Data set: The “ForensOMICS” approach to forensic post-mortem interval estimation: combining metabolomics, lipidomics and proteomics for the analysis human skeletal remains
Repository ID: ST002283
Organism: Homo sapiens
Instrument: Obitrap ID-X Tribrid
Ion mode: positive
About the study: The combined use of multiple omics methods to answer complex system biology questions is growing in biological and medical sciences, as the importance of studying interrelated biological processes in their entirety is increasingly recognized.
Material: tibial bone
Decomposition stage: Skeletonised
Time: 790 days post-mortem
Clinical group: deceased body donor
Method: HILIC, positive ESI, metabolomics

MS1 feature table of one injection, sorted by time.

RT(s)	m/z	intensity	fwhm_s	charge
156	309.0861	1.5e5	3	-
156	279.1310	1.2e5	4	-
156	267.1310	1.2e5	4	-
156	272.1848	1.1e5	2	-
156	383.2284	9.0e4	5	-
156	443.2852	7.7e4	3	-
156	191.0908	7.4e4	2	-
156	252.1221	7.4e4	3	-
156	373.2076	7.2e4	2	-
156	253.1274	4.5e4	3	-
156	370.2327	4.4e4	3	-
157	821.5102	3.1e5	2	1
157	344.1808	3.1e5	3	-
157	284.1595	3.0e5	3	-
157	227.1382	3.0e5	3	-
157	835.5264	2.9e5	3	-
157	256.1648	2.7e5	2	-
157	257.1488	2.5e5	3	-
157	385.2074	2.5e5	2	-
157	300.1544	2.4e5	3	-
157	231.0968	2.3e5	2	-
157	312.1907	2.3e5	3	-
157	245.1124	2.2e5	3	-
157	197.0915	2.2e5	3	-
157	239.1379	2.1e5	3	-
157	371.1596	2.0e5	3	-
157	342.1653	1.9e5	2	-
157	128.0701	1.9e5	3	-
157	180.1013	1.9e5	2	-
157	355.1968	1.8e5	3	-
157	356.2173	1.7e5	3	-
157	123.0436	1.7e5	2	-
157	270.1439	1.7e5	4	-
157	366.1633	1.6e5	3	-
157	341.1810	1.5e5	4	-
157	966.5839	1.5e5	3	-
157	269.1487	1.5e5	2	-
157	359.1919	1.5e5	2	-
157	186.1118	1.5e5	5	-
157	364.1850	1.4e5	5	-
157	312.1543	1.4e5	5	-
157	441.2697	1.4e5	3	-
157	245.1487	1.3e5	3	-
157	402.2330	1.3e5	2	-
157	267.0943	1.2e5	4	-
157	282.1440	1.2e5	3	-
157	832.0215	1.2e5	2	2
157	290.1741	1.1e5	3	-
157	443.2316	1.1e5	3	-
157	352.1841	1.1e5	2	-
157	212.1386	1.1e5	2	-
157	116.0701	1.0e5	5	-
157	452.2493	1.0e5	4	-
157	399.2230	9.8e4	2	-
157	364.1477	9.7e4	4	-
157	132.1014	9.6e4	3	-
157	433.2105	9.6e4	2	-
157	196.0962	9.5e4	2	-
157	341.2176	9.4e4	3	-
157	288.1797	9.3e4	2	-
157	215.1019	9.0e4	3	-
157	266.1469	8.9e4	5	-
157	112.0752	8.7e4	3	-
157	591.3632	8.2e4	2	-
157	386.2383	8.1e4	4	-
157	156.1014	7.5e4	4	-
157	378.1999	7.2e4	2	-
157	358.2067	6.8e4	3	-
157	235.1169	6.8e4	3	-
157	668.9816	6.8e4	14	-
157	324.1537	6.5e4	4	-
157	183.1121	6.4e4	3	-
157	230.1379	6.3e4	4	-
157	351.2158	6.3e4	2	-
157	273.1801	6.2e4	3	-
157	307.1279	6.1e4	2	-
157	144.0650	6.1e4	4	-
157	209.1279	5.9e4	2	-
157	100.0753	5.8e4	3	-
157	564.0701	5.0e4	8	-
157	137.0704	5.0e4	7	-
157	445.3665	3.3e5	3	-
157	335.1703	3.1e5	3	-
157	825.0133	2.9e5	3	2
157	481.2607	2.8e5	6	-
157	227.1019	2.6e5	3	-
157	211.1434	2.4e5	4	-
157	357.3467	2.4e5	3	-
157	402.3569	2.1e5	2	-
157	241.1174	2.0e5	4	-
157	816.5001	2.0e5	3	2
157	272.2574	2.0e5	3	-
157	356.3151	1.9e5	3	-
157	315.2017	1.9e5	2	-
157	177.1017	1.7e5	3	-
157	256.1283	1.7e5	5	-
157	334.2368	1.7e5	2	-
157	213.1226	1.7e5	3	-
157	328.2320	1.7e5	3	-
157	172.0962	1.6e5	5	-
157	199.1071	1.6e5	3	-
157	229.1175	1.6e5	3	-
157	268.1282	1.5e5	3	-
157	541.2612	1.3e5	5	-
157	167.0809	1.3e5	3	-
157	244.1283	1.3e5	3	-
157	186.2210	1.2e5	5	-
157	518.3152	1.2e5	2	-
157	169.0966	1.2e5	6	-
157	121.9657	1.1e5	4	-
157	372.2587	1.1e5	3	-
157	474.2895	1.0e5	4	-
157	211.1070	1.0e5	5	-
157	260.1234	1.0e5	3	-
157	242.1127	1.0e5	4	-
157	219.1735	9.8e4	7	-
157	230.1490	9.7e4	4	-
157	152.0701	9.6e4	6	-
157	271.1279	9.5e4	3	-
157	208.0961	9.2e4	3	-
157	247.1069	9.2e4	2	-
157	430.2638	9.0e4	16	-
157	369.2124	8.7e4	2	-
157	103.9552	8.6e4	6	-
157	797.4733	8.5e4	5	-
157	378.1641	8.3e4	5	-
157	391.0807	8.3e4	2	-
157	342.2014	8.3e4	4	-
157	526.2887	8.2e4	3	-
157	407.1896	7.9e4	3	-
157	397.2077	7.7e4	2	-
157	356.3515	7.2e4	3	-
157	381.1745	7.2e4	2	-
157	253.1541	7.2e4	2	-
157	184.0962	6.7e4	2	-
157	606.3677	6.3e4	11	-
157	291.1322	5.9e4	3	-
157	296.1594	5.3e4	3	-
157	120.0803	5.0e4	2	-
158	243.1330	2.2e5	6	-
158	330.3355	1.4e5	3	-
158	266.1104	8.6e4	3	-
158	330.1650	6.3e4	4	-
158	187.1257	4.8e4	25	-
158	278.1471	1.3e5	3	-
158	282.1052	1.2e5	3	-
158	254.1126	1.0e5	6	-
158	318.2992	9.9e4	2	-
158	333.2527	8.5e4	3	-
159	306.2417	3.0e5	3	-
159	525.2864	2.8e5	6	-
159	252.1311	2.1e5	5	-
159	459.2789	2.0e5	3	-
159	107.0698	1.8e5	3	-
159	174.1118	1.6e5	4	-
159	277.1037	1.5e5	2	-
159	401.2385	1.5e5	5	-
159	141.0654	1.4e5	2	-
159	666.4221	1.3e5	5	-
159	298.1751	1.3e5	6	-
159	111.0548	1.1e5	2	-
159	547.3309	1.1e5	3	-
159	155.0809	9.6e4	3	-
159	503.3046	9.6e4	2	-
159	302.3042	9.4e4	3	-
159	363.1631	9.3e4	2	-
159	497.2347	9.0e4	3	-
159	130.0858	8.4e4	5	-
159	129.1017	7.4e4	4	-
159	400.2539	6.6e4	5	-
159	328.2655	5.5e4	7	-
159	569.3123	2.7e5	5	-
159	146.0593	2.4e5	2	-
159	585.2863	1.2e5	4	-
159	139.0861	7.3e4	7	-
160	494.8102	3.0e5	3	-
160	115.0861	2.1e5	3	-
160	657.3646	1.8e5	5	-
160	186.0754	1.0e5	7	-
160	166.0856	7.7e4	7	-
160	328.1489	5.5e4	5	-
160	146.0807	5.5e4	3	-
161	173.4597	3.2e5	5	-
161	548.7256	2.6e5	2	-
161	809.4922	1.8e5	4	2
161	471.7943	1.3e5	4	-
161	230.2471	1.2e5	5	-
161	338.1677	1.2e5	4	-
161	453.7844	1.0e5	5	-
161	149.0228	1.0e5	6	-
161	164.1427	1.0e5	2	-
161	301.2835	1.0e5	2	-
161	562.3414	9.8e4	6	-
161	308.2211	9.3e4	3	-
161	294.1421	7.5e4	3	-
161	346.2762	7.5e4	5	-
161	323.1684	7.1e4	5	-
161	613.3380	3.0e5	5	-
161	818.0056	2.9e5	4	2
161	311.1681	2.6e5	3	-
